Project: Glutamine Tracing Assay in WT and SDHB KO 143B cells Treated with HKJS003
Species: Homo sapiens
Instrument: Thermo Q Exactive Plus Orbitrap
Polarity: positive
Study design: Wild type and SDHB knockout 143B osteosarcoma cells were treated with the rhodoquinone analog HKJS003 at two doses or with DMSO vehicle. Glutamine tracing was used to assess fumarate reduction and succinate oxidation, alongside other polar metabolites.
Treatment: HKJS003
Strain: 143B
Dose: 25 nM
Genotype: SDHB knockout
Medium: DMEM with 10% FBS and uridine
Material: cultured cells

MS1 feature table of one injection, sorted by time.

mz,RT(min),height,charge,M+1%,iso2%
91.055,15.84,6.4e4,-,-,-
99.045,15.84,3.8e4,-,-,-
132.166,15.84,3.2e4,-,-,-
131.070,15.84,3.1e4,-,-,-
122.060,15.84,2.8e4,-,-,-
375.014,15.84,2.7e4,-,-,-
222.962,15.84,2.5e4,-,-,-
436.342,15.87,3.3e4,-,-,-
87.094,15.87,3.1e4,-,-,-
253.180,15.87,2.6e4,-,-,-
161.096,15.87,2.5e4,-,-,-
309.088,15.87,2.4e4,-,-,-
102.067,15.89,2.5e4,-,-,-
165.071,15.91,3.6e4,-,-,-
225.185,15.91,2.7e4,-,-,-
84.064,15.91,2.4e4,-,-,-
482.405,15.94,2.7e4,-,-,-
351.938,15.96,3.5e4,-,-,-
377.229,15.96,3.0e4,-,-,-
253.216,15.99,3.1e4,-,-,-
193.122,15.99,3.0e4,-,-,-
175.090,15.99,2.7e4,-,-,-
123.092,15.99,2.4e4,-,-,-
213.185,15.99,2.3e4,-,-,-
214.981,16.01,2.7e4,-,-,-
157.086,16.01,2.3e4,-,-,-
179.092,16.03,2.9e4,-,-,-
180.044,16.03,2.7e4,-,-,-
214.099,16.03,2.6e4,-,-,-
103.051,16.06,2.8e4,-,-,-
213.112,16.06,2.6e4,-,-,-
250.051,16.08,5.0e4,-,-,-
214.180,16.08,2.6e4,-,-,-
127.076,16.11,3.2e4,-,-,-
103.006,16.11,3.0e4,-,-,-
106.053,16.11,2.8e4,-,-,-
311.294,16.11,2.4e4,-,-,-
137.082,16.13,3.4e4,-,-,-
74.089,16.13,3.0e4,-,-,-
237.164,16.16,2.9e4,-,-,-
167.093,16.16,2.4e4,-,-,-
94.046,16.20,3.3e4,-,-,-
160.097,16.20,3.2e4,-,-,-
246.170,16.20,2.7e4,-,-,-
253.180,16.20,2.7e4,-,-,-
161.096,16.20,2.6e4,-,-,-
179.107,16.23,2.3e4,-,-,-
400.244,16.25,3.4e4,-,-,-
108.057,16.25,2.7e4,-,-,-
122.060,16.30,3.3e4,-,-,-
108.058,16.35,2.7e4,-,-,-
222.149,16.35,2.6e4,-,-,-
198.124,16.35,2.4e4,-,-,-
140.071,16.37,2.7e4,-,-,-
